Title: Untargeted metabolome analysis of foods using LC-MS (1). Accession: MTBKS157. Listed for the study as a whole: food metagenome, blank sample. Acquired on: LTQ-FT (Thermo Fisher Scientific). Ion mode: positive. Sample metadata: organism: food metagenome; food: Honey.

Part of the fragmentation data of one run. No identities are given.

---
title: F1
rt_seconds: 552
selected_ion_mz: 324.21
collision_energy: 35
mz: [212.0945, 265.0971, 268.1273, 314.7495]
i: [4, 1, 100, 2]

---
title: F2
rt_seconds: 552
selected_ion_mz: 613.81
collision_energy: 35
mz: [222.0189, 562.1166, 579.3252, 584.8710, 592.6552, 595.5984, 596.7081, 598.4531, 601.3423, 606.4693]
i: [57, 33, 80, 38, 41, 68, 73, 40, 100, 31]

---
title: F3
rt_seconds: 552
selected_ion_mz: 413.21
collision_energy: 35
mz: [198.1359, 216.1723, 234.1122, 293.2082, 359.2285, 377.2802, 378.2488, 395.2328, 396.3858, 404.3973]
i: [7, 30, 40, 7, 7, 70, 8, 100, 10, 13]

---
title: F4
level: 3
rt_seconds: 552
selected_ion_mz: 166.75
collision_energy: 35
mz: [123.5093, 125.2195, 125.9386]
i: [4, 10, 100]

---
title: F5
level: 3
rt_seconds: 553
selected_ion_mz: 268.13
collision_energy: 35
mz: [184.1299, 212.0528, 252.1814]
i: [1, 100, 6]

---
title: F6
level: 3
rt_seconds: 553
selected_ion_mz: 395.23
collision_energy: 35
mz: [198.1455, 215.0736, 216.1325, 233.2398, 234.1518, 341.1870, 359.3394, 360.2398, 377.2715, 378.3791]
i: [4, 6, 12, 5, 9, 4, 4, 9, 100, 18]

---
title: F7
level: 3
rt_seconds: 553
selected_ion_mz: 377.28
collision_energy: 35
mz: [198.2301, 216.0494, 232.1717, 245.2863, 308.2456, 317.3611, 329.2579, 341.1404, 359.1922, 360.3258]
i: [45, 16, 68, 10, 18, 8, 26, 22, 90, 100]

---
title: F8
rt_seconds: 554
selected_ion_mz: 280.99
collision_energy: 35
mz: [191.0391, 221.1018, 235.0099, 239.8593, 245.1391, 253.1151, 258.2719, 263.1842, 265.1404, 269.1989]
i: [4, 4, 7, 100, 3, 4, 6, 9, 11, 4]

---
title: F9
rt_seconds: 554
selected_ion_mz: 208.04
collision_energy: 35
mz: [124.1469, 132.9782, 137.9667, 151.9394, 162.1216, 166.9236, 180.1884, 189.8345, 193.0502, 198.9320]
i: [14, 13, 7, 33, 28, 100, 9, 22, 28, 11]

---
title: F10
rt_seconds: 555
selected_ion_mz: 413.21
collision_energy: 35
mz: [198.0718, 216.1906, 234.2103, 251.0643, 293.2742, 377.2505, 378.2527, 395.2168, 396.2451, 404.4234]
i: [5, 32, 44, 6, 6, 62, 9, 100, 8, 8]

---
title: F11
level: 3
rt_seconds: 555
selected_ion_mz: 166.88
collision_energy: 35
mz: [125.8767, 143.6488, 149.0135]
i: [100, 4, 2]

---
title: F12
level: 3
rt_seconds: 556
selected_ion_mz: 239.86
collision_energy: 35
mz: [198.9808, 216.9617]
i: [100, 12]

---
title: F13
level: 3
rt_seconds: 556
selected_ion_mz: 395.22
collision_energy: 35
mz: [198.1509, 215.1703, 216.0492, 233.2688, 234.1689, 275.2154, 359.2589, 360.2870, 377.2795, 378.2294]
i: [3, 5, 16, 3, 7, 4, 11, 5, 100, 29]

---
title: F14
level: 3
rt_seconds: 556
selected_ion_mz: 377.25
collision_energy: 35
mz: [198.0988, 214.1697, 215.1478, 216.1865, 232.1573, 233.1416, 329.2480, 341.2871, 359.1602, 360.3074]
i: [53, 10, 24, 19, 94, 7, 11, 38, 75, 100]

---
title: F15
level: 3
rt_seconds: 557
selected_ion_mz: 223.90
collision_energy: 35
mz: [182.8972, 200.8185, 218.8726]
i: [100, 20, 1]

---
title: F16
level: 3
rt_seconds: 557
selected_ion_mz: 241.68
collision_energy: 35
mz: [223.7352]
i: [100]

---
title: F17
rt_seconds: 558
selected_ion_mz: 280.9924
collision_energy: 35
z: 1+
mz: [151.0719, 235.0747, 239.7993, 257.1570, 257.9471, 259.8078, 263.0817, 265.2288, 267.0073, 272.0045]
i: [2, 1, 100, 4, 4, 3, 4, 1, 2, 2]

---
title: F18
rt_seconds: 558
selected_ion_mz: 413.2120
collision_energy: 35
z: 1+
mz: [198.1894, 215.0738, 216.1081, 234.1323, 293.1967, 359.2412, 377.2436, 378.2372, 395.2414, 396.2165]
i: [8, 5, 38, 51, 8, 6, 79, 11, 100, 7]

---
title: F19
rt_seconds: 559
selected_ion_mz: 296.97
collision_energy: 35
mz: [183.0044, 251.1346, 253.0600, 255.7479, 264.7115, 273.6996, 278.2846, 279.7651, 281.0610, 287.2547]
i: [10, 9, 3, 100, 6, 2, 4, 3, 2, 1]

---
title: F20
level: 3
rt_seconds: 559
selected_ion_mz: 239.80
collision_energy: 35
mz: [197.8751, 198.9189, 216.8704]
i: [2, 100, 9]

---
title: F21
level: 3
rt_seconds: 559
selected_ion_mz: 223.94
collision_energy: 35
mz: [182.8806, 200.9181]
i: [100, 18]

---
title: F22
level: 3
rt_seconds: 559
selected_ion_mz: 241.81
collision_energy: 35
mz: [223.9449]
i: [100]

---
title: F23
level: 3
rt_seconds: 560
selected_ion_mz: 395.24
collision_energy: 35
mz: [215.0720, 216.2339, 232.1277, 234.2401, 275.1954, 341.2452, 359.2306, 360.2344, 377.2826, 378.3734]
i: [5, 16, 5, 4, 3, 3, 11, 9, 100, 21]

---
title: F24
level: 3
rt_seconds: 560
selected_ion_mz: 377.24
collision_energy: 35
mz: [198.0566, 214.1858, 215.1235, 216.1947, 232.1499, 293.3376, 329.1745, 341.1968, 359.2700, 360.2743]
i: [55, 9, 11, 11, 100, 7, 16, 27, 63, 89]

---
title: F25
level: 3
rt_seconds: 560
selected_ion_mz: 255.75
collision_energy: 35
mz: [214.9061, 233.0633]
i: [100, 12]

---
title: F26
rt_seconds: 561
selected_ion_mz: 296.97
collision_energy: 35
mz: [182.9143, 200.9234, 251.1422, 252.8825, 264.7525, 274.2010, 276.2916, 279.2357, 285.1196, 287.9313]
i: [100, 7, 25, 8, 41, 10, 10, 18, 6, 10]

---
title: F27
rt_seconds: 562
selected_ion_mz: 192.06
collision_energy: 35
mz: [106.9750, 132.0408, 150.9011, 156.1983, 157.0346, 164.1181, 174.1692, 177.1112, 182.9636, 188.9426]
i: [4, 3, 100, 30, 6, 18, 8, 5, 47, 8]

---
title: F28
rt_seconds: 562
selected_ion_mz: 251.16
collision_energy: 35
mz: [88.9859, 143.1294, 162.0395, 167.1248, 191.0944, 198.0249, 215.1060, 216.1666, 233.1175, 234.1113]
i: [2, 1, 4, 1, 1, 6, 40, 20, 100, 26]

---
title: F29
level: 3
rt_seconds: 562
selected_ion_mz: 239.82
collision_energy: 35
mz: [198.9202, 216.7829]
i: [100, 12]

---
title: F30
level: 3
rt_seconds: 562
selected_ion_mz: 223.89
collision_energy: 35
mz: [182.9067, 200.8879]
i: [100, 17]

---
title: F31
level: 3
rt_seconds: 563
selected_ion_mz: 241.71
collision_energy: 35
mz: [197.2290, 224.1049]
i: [30, 100]

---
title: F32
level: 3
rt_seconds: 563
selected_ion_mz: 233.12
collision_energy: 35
mz: [71.9992, 88.9745, 143.1587, 146.1690, 167.1855, 179.9893, 189.1869, 198.0548, 215.0985, 216.1852]
i: [3, 3, 4, 2, 4, 1, 1, 22, 100, 46]

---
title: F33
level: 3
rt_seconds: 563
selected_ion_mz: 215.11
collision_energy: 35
mz: [69.9843, 71.9746, 146.0059, 149.9934, 167.1116, 198.0705]
i: [1, 1, 3, 4, 9, 100]

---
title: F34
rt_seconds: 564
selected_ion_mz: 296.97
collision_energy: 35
mz: [182.9859, 251.2280, 255.2148, 255.8432, 264.7470, 279.1552, 284.8485, 288.8189]
i: [6, 1, 10, 100, 4, 2, 6, 3]

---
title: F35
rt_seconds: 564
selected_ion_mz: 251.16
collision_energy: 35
mz: [89.0330, 143.0763, 161.9966, 167.0279, 180.0629, 198.0872, 215.0802, 216.1081, 233.1326, 234.1903]
i: [1, 2, 4, 1, 1, 8, 40, 23, 100, 31]

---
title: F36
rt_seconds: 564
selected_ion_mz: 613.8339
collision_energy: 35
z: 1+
mz: [484.0462, 499.8829, 523.2306, 541.1884, 550.0729, 567.0035, 583.7924, 586.1967, 596.2101, 605.1253]
i: [29, 50, 22, 19, 19, 25, 98, 100, 38, 21]

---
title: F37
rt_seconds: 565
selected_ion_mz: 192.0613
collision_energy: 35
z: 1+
mz: [118.9386, 134.9892, 149.9283, 150.9847, 156.0449, 163.9503, 166.0044, 168.8614, 173.9864, 183.1354]
i: [2, 8, 14, 100, 24, 12, 16, 6, 12, 34]

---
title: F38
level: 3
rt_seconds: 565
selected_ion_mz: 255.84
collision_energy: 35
mz: [213.9301, 214.9570, 223.2280, 232.5570, 233.1779]
i: [15, 100, 2, 6, 2]

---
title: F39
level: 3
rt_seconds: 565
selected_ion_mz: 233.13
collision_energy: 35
mz: [72.0156, 88.9158, 143.0782, 146.0459, 167.0508, 180.0922, 198.0004, 215.0965, 216.0366]
i: [4, 3, 9, 1, 4, 1, 27, 100, 34]

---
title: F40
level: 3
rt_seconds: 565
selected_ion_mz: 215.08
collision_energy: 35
mz: [69.8962, 145.9820, 150.1674, 167.0621, 168.0763, 198.0875]
i: [4, 8, 2, 14, 1, 100]

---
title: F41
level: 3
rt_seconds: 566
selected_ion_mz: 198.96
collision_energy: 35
mz: [84.8848, 154.6731, 171.0941]
i: [25, 100, 16]

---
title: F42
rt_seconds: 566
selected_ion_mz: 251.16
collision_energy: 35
mz: [88.9967, 142.9765, 162.0597, 167.0506, 180.0864, 198.0821, 215.1018, 216.1875, 233.1268, 234.1625]
i: [2, 2, 2, 2, 1, 7, 40, 24, 100, 25]

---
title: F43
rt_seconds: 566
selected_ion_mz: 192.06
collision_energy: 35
mz: [145.9551, 150.8220, 155.9433, 161.9766, 164.0260, 168.0180, 171.0287, 173.9261, 183.0859, 186.1024]
i: [6, 14, 28, 10, 42, 6, 15, 21, 100, 16]

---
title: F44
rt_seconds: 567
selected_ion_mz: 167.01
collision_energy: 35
mz: [125.8905, 143.8349, 146.2483]
i: [100, 1, 2]

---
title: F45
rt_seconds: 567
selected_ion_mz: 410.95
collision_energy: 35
mz: [182.9685, 296.9740, 297.9725, 314.7584, 336.8257, 354.2731, 364.2281, 365.1278, 382.9970, 399.0933]
i: [8, 100, 11, 9, 7, 7, 10, 22, 6, 5]

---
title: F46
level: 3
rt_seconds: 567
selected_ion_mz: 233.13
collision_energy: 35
mz: [71.9380, 89.0419, 126.0859, 142.9980, 167.0452, 198.1851, 215.0870, 216.1011]
i: [2, 2, 1, 5, 5, 23, 100, 32]

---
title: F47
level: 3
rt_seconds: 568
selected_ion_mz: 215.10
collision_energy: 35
mz: [69.9559, 127.8700, 144.0220, 145.9596, 150.0391, 167.0558, 180.0525, 198.1508]
i: [4, 1, 2, 3, 3, 15, 1, 100]

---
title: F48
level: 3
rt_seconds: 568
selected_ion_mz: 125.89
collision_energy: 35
mz: [84.7853]
i: [100]

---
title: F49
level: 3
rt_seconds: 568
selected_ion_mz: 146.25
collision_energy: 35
mz: [125.6972, 131.1298, 139.9440]
i: [100, 49, 75]

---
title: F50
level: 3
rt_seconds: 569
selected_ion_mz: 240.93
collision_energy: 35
mz: [196.9456, 198.9183, 199.9816, 216.5931, 217.8212]
i: [18, 9, 100, 4, 7]

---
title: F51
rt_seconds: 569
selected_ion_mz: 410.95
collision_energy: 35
mz: [297.0378, 298.1324, 314.7651, 364.1685, 365.0512, 366.9301, 372.3695, 382.9118, 387.6803, 393.0950]
i: [100, 9, 26, 19, 13, 7, 7, 7, 6, 9]

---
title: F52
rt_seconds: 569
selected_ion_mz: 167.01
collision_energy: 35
mz: [125.9041, 143.8024, 146.2749]
i: [100, 1, 2]

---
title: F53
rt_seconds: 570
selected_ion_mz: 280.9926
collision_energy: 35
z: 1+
mz: [180.0930, 220.0727, 236.1478, 238.0597, 240.2062, 240.8887, 254.7812, 261.2814, 272.1302, 272.9324]
i: [4, 7, 5, 4, 41, 100, 4, 4, 5, 5]

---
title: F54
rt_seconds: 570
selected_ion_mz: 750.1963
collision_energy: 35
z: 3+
mz: [1883.4666, 1950.2903, 1954.6630, 1960.2253, 1963.6586, 1972.6310, 1986.7142, 1991.6835, 1993.5609, 1995.5380]
i: [9, 16, 10, 17, 13, 100, 33, 12, 69, 62]

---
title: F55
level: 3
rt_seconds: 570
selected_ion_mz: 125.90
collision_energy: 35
mz: [84.7902]
i: [100]

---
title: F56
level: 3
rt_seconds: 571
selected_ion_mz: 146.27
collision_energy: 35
mz: [125.1610, 125.9095]
i: [62, 100]

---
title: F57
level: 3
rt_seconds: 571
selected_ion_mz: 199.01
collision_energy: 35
mz: [84.8671, 154.9055, 171.0613]
i: [11, 100, 13]

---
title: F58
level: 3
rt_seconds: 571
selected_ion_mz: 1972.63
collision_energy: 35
mz: [1822.9707, 1867.1594, 1901.9661, 1936.9070, 1949.6904, 1954.4915, 1960.4124, 1964.3296, 1965.1326, 1969.4426]
i: [5, 9, 10, 100, 15, 7, 6, 15, 14, 6]

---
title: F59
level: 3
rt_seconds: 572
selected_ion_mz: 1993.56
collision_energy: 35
mz: [1913.6570, 1916.0544, 1955.6709, 1966.8857, 1969.0852, 1972.2297, 1980.5652, 1982.9436, 1988.2771, 1990.6418]
i: [13, 9, 11, 40, 6, 6, 22, 8, 12, 100]

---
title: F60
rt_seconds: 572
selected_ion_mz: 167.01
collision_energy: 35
mz: [125.8286, 143.7727, 146.3591]
i: [100, 2, 1]

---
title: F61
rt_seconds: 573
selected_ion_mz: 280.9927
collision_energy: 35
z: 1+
mz: [227.9510, 235.2190, 237.2183, 240.9709, 241.8983, 259.3121, 261.0700, 267.7975, 272.8077, 275.9605]
i: [8, 7, 5, 100, 5, 5, 4, 5, 8, 8]

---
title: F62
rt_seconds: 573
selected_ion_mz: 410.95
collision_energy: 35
mz: [214.7648, 295.1747, 296.9647, 297.9692, 314.9514, 336.9875, 364.1227, 365.0869, 366.8146, 383.1407]
i: [6, 5, 100, 10, 12, 6, 15, 14, 19, 9]

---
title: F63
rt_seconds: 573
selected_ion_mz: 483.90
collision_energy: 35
mz: [353.8961, 355.0197, 368.9908, 369.9549, 370.9188, 371.9313, 372.7503, 387.7024, 456.2251, 456.9767]
i: [54, 57, 76, 81, 100, 21, 13, 27, 15, 13]

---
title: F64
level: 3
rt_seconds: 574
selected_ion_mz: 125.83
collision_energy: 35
mz: [84.7886]
i: [100]

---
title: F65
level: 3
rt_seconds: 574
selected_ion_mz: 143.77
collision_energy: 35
mz: [126.0720]
i: [100]

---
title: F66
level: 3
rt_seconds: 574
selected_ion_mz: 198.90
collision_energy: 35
mz: [154.9481, 170.9641]
i: [100, 21]

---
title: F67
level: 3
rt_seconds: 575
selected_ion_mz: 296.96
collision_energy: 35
mz: [114.7263, 150.5098, 158.5266, 183.0230, 183.8565, 200.7076, 224.0053, 251.1199]
i: [9, 4, 7, 100, 2, 15, 2, 2]

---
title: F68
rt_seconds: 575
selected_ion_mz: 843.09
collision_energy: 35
mz: [688.6248, 697.5810, 727.6970, 728.9776, 729.6920, 789.0156, 796.9748, 821.4062, 824.6085, 830.3074]
i: [40, 37, 44, 63, 32, 47, 39, 35, 34, 100]

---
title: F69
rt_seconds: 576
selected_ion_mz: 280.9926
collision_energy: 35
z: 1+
mz: [135.1024, 149.0824, 201.1543, 236.7603, 239.0752, 241.9540, 254.9680, 265.0897, 270.9799, 277.0580]
i: [9, 4, 8, 24, 10, 100, 5, 29, 16, 14]

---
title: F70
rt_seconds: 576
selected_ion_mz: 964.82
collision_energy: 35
mz: [834.4730, 848.9237, 850.4122, 856.0740, 931.6572, 934.3835, 937.6348, 944.7031, 946.5756, 948.9782]
i: [71, 55, 82, 58, 43, 100, 56, 43, 78, 95]

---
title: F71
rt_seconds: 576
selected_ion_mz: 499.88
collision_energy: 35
mz: [318.1932, 319.2621, 337.2611, 369.9662, 379.3100, 384.9639, 386.0408, 463.2691, 481.3794, 482.2708]
i: [22, 38, 69, 25, 93, 24, 35, 100, 86, 29]

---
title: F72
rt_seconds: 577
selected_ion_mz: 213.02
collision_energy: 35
mz: [149.0659, 154.9658, 169.8497, 170.9122, 171.8224, 182.9922, 185.1749, 189.1908, 195.0489, 204.0193]
i: [12, 8, 20, 17, 100, 49, 13, 8, 36, 81]

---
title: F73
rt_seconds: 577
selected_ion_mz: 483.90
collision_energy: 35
mz: [353.9697, 355.0558, 368.9407, 369.9380, 370.9325, 386.9073, 410.0132, 447.2478, 465.4206, 474.2812]
i: [40, 58, 84, 100, 73, 34, 27, 28, 39, 23]

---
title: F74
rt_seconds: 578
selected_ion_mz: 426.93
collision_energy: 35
mz: [312.9266, 313.9818, 346.4096, 380.3554, 381.1605, 385.9703, 395.4687, 408.4875, 409.4965, 417.4561]
i: [100, 7, 7, 9, 8, 13, 14, 7, 13, 10]

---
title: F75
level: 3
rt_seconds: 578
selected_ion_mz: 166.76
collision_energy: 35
mz: [125.8378, 135.1771, 139.0999, 143.8031]
i: [100, 1, 5, 2]

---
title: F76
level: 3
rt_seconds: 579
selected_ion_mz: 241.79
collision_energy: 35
mz: [170.9271, 182.8638, 196.0733, 197.8884, 200.9311, 203.5360, 213.9033, 214.8180, 215.9112, 218.8149]
i: [1, 43, 34, 3, 100, 2, 10, 2, 1, 10]

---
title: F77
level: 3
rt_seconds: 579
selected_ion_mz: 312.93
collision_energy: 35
mz: [198.9702, 216.7796, 238.9680, 268.9778]
i: [100, 8, 2, 2]

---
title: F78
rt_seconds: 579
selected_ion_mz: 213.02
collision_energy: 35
mz: [87.9689, 142.9904, 148.9012, 169.8199, 183.1474, 184.9451, 186.0293, 195.1500, 203.0962, 204.1007]
i: [7, 13, 9, 12, 26, 20, 11, 100, 9, 73]

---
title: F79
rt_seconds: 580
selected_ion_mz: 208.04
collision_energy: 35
mz: [146.0812, 151.0831, 165.9592, 167.0047, 169.8118, 184.8990, 187.8649, 189.9874, 199.0607, 201.0737]
i: [20, 26, 17, 59, 37, 33, 73, 80, 100, 21]

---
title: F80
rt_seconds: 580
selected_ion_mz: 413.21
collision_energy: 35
mz: [198.1610, 216.1248, 234.2045, 251.2143, 293.1566, 341.2242, 359.1804, 377.2096, 395.2486, 396.3078]
i: [8, 42, 54, 10, 8, 6, 9, 84, 100, 7]

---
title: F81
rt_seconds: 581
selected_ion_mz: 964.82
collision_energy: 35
mz: [668.7620, 721.8511, 848.9577, 850.7316, 856.4026, 898.3639, 900.6295, 915.2955, 924.1802, 941.7024]
i: [15, 34, 18, 30, 19, 97, 24, 15, 100, 90]

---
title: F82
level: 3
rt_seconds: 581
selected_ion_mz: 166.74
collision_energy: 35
mz: [125.9326]
i: [100]

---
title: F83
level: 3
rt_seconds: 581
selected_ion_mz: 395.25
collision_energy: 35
mz: [216.0972, 305.1208, 335.1877, 341.3288, 347.1381, 359.1630, 360.1936, 377.3050, 378.2176, 389.6842]
i: [16, 13, 5, 9, 4, 7, 6, 100, 6, 6]

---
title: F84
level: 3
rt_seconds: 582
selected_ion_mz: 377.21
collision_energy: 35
mz: [180.1007, 198.1798, 214.0948, 215.1697, 232.0625, 293.4324, 329.2477, 341.2814, 359.2460, 360.2712]
i: [8, 47, 14, 9, 100, 4, 17, 44, 68, 41]

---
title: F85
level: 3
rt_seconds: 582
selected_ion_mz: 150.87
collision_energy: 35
mz: [109.7189]
i: [100]

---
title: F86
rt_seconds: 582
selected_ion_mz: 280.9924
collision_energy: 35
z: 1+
mz: [198.0690, 221.1188, 235.1767, 239.8400, 252.9559, 254.2660, 257.2775, 262.9967, 264.0197, 272.3409]
i: [4, 4, 4, 100, 4, 5, 4, 14, 4, 15]

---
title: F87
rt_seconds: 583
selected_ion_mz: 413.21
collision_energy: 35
mz: [198.1157, 216.0938, 234.0950, 251.2187, 293.2789, 359.3132, 377.2606, 395.2616, 396.3206, 403.7537]
i: [7, 28, 45, 6, 5, 6, 57, 100, 5, 5]

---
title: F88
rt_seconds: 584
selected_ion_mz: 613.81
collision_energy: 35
mz: [410.0078, 499.1133, 563.6135, 578.2576, 590.6197, 591.6387, 595.4142, 596.3428, 600.0649, 604.3080]
i: [23, 21, 22, 42, 32, 55, 26, 100, 37, 18]

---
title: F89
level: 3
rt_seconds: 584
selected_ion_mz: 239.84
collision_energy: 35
mz: [195.8599, 198.9480, 216.7971]
i: [1, 100, 12]

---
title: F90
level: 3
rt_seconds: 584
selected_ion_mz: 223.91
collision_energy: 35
mz: [183.0028, 200.8840]
i: [100, 18]

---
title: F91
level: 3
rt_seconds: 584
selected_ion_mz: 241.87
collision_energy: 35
mz: [89.1056, 223.7810, 227.0115]
i: [16, 100, 54]

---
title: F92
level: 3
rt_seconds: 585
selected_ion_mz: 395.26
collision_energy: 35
mz: [215.0206, 216.1910, 232.1918, 233.9901, 275.1755, 305.2179, 347.4752, 359.3930, 377.2408, 378.2151]
i: [3, 14, 4, 6, 4, 34, 3, 6, 100, 14]

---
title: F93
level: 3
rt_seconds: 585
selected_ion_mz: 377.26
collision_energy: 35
mz: [198.1671, 214.4344, 215.2905, 232.1868, 323.0688, 329.2706, 341.2865, 347.3689, 359.2580, 360.2733]
i: [47, 12, 7, 100, 5, 10, 33, 5, 69, 46]

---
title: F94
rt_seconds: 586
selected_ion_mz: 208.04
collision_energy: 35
mz: [141.0678, 148.0001, 152.1524, 164.0541, 166.8600, 182.1732, 185.9634, 187.0775, 194.0794, 198.8935]
i: [18, 12, 5, 6, 80, 6, 100, 90, 24, 16]

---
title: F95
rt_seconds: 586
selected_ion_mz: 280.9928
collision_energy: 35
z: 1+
mz: [198.2198, 235.0237, 239.7459, 241.2027, 244.1422, 245.1472, 257.7621, 263.1450, 264.0095, 271.9409]
i: [4, 4, 100, 3, 2, 2, 3, 12, 2, 12]

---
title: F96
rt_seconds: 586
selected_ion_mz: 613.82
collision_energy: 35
mz: [452.2347, 532.2901, 568.6195, 577.7696, 578.4986, 595.4108, 596.3362, 601.1225, 605.0894, 606.0195]
i: [24, 24, 26, 19, 32, 53, 100, 27, 20, 19]

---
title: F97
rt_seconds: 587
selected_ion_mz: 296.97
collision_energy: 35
mz: [202.0582, 249.1663, 251.1510, 254.0156, 279.3021, 280.9692, 281.7517, 288.0071, 288.8726, 290.9383]
i: [53, 84, 49, 50, 83, 44, 87, 89, 56, 100]

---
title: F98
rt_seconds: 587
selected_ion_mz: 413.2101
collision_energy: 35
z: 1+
mz: [216.1854, 232.1204, 234.1238, 251.1298, 293.2938, 359.2670, 377.2462, 395.2493, 396.2699, 401.0990]
i: [19, 4, 25, 5, 4, 3, 41, 100, 4, 6]

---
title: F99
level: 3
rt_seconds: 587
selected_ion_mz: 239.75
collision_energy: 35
mz: [198.8620, 216.5739, 225.1757]
i: [100, 5, 34]

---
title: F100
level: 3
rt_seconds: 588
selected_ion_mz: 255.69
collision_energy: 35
mz: [145.2482, 214.9667, 232.9152]
i: [17, 100, 28]

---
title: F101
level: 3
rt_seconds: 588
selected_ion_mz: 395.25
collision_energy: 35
mz: [198.1187, 214.0762, 216.1672, 233.1037, 305.2108, 347.5406, 360.1747, 377.3224, 378.3002, 383.3354]
i: [4, 5, 9, 7, 41, 9, 6, 100, 5, 5]

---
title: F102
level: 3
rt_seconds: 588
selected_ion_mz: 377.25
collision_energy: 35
mz: [126.7089, 198.0768, 216.1702, 232.1625, 299.1849, 323.2102, 329.2239, 341.1612, 359.1419, 360.2218]
i: [6, 68, 13, 100, 16, 10, 13, 25, 92, 52]

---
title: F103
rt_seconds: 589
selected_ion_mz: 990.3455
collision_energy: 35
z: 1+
mz: [306.2023, 468.2285, 486.2528, 630.3599, 648.2590, 792.2854, 810.3103, 936.2522, 954.3674, 972.2888]
i: [13, 9, 17, 12, 28, 26, 38, 10, 9, 100]

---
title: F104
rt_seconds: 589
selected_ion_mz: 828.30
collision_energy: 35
mz: [306.2603, 324.1813, 450.0153, 468.2741, 486.2158, 504.1575, 630.3235, 648.3345, 666.2491, 810.3174]
i: [9, 23, 9, 12, 43, 10, 16, 100, 17, 22]

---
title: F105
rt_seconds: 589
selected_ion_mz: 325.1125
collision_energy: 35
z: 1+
mz: [163.1364, 205.2333, 212.2157, 268.1322, 269.2183, 271.0604, 287.7192, 288.9653, 307.1964, 312.7257]
i: [11, 9, 6, 100, 52, 7, 3, 20, 12, 3]

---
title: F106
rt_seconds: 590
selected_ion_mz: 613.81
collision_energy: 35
mz: [524.3755, 525.0369, 558.9821, 580.8774, 586.8085, 595.4672, 596.3234, 597.1667, 599.6889, 601.4545]
i: [47, 51, 70, 54, 62, 60, 92, 51, 100, 100]

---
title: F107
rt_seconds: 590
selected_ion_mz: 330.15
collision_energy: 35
mz: [239.9692, 249.0819, 275.9894, 288.0619, 298.3316, 302.1533, 303.1238, 312.0646, 321.1201, 321.8111]
i: [3, 3, 2, 19, 4, 5, 20, 83, 100, 4]

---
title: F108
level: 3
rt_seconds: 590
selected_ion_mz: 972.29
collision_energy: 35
mz: [431.8631, 468.3039, 486.3190, 630.3369, 648.1971, 774.3792, 792.2880, 810.3804, 860.4103, 906.4285]
i: [21, 73, 33, 22, 59, 16, 100, 93, 27, 28]

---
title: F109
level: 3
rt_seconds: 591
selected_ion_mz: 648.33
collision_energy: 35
mz: [240.1047, 288.2853, 306.2503, 308.1956, 324.2200, 450.2156, 468.2770, 486.2183, 594.0106, 630.2464]
i: [10, 40, 41, 5, 60, 26, 43, 100, 9, 18]

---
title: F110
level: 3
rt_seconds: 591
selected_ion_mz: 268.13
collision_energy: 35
mz: [183.8868, 212.1058, 252.2341]
i: [1, 100, 6]

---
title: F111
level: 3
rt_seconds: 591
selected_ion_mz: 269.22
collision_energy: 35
mz: [212.1688, 213.1279, 253.1606]
i: [40, 100, 11]

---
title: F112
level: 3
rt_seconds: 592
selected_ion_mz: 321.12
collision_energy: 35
mz: [240.3761, 248.5908, 263.2387, 303.1245, 312.2073]
i: [6, 10, 7, 36, 100]

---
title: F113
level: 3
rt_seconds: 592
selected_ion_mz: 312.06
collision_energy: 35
mz: [217.0827, 231.2656, 264.2914, 272.1465, 279.1398, 288.2839, 290.4304, 294.1477, 300.0482, 303.2581]
i: [8, 8, 8, 20, 20, 100, 29, 53, 20, 61]

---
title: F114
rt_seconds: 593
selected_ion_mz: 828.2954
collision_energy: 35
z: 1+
mz: [306.1889, 324.1465, 450.0239, 468.3424, 486.2400, 630.1182, 648.3480, 666.1628, 792.2982, 810.3643]
i: [20, 10, 7, 17, 33, 26, 100, 12, 11, 79]

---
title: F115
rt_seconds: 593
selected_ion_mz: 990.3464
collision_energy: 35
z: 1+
mz: [306.2317, 468.2763, 486.1836, 630.2295, 648.3632, 792.4039, 810.2699, 828.2283, 954.4598, 972.3503]
i: [13, 8, 16, 12, 31, 24, 34, 12, 18, 100]

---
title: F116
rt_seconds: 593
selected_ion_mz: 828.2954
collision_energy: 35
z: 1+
mz: [306.2689, 468.2362, 486.1843, 487.2613, 630.2919, 648.1993, 649.2801, 666.4382, 810.2993, 811.2872]
i: [24, 19, 44, 17, 25, 100, 60, 24, 68, 72]

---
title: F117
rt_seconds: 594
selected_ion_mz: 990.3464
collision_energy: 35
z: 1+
mz: [306.2515, 468.0206, 486.2239, 648.1721, 649.2070, 792.3535, 793.2688, 811.3181, 972.3293, 973.3098]
i: [13, 10, 21, 15, 14, 13, 23, 25, 22, 100]

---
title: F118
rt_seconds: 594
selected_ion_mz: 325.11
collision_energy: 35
mz: [163.1268, 205.1992, 258.8353, 268.1469, 269.1743, 271.1041, 282.3136, 288.8436, 307.2953, 316.3222]
i: [39, 23, 7, 85, 100, 14, 9, 75, 31, 21]
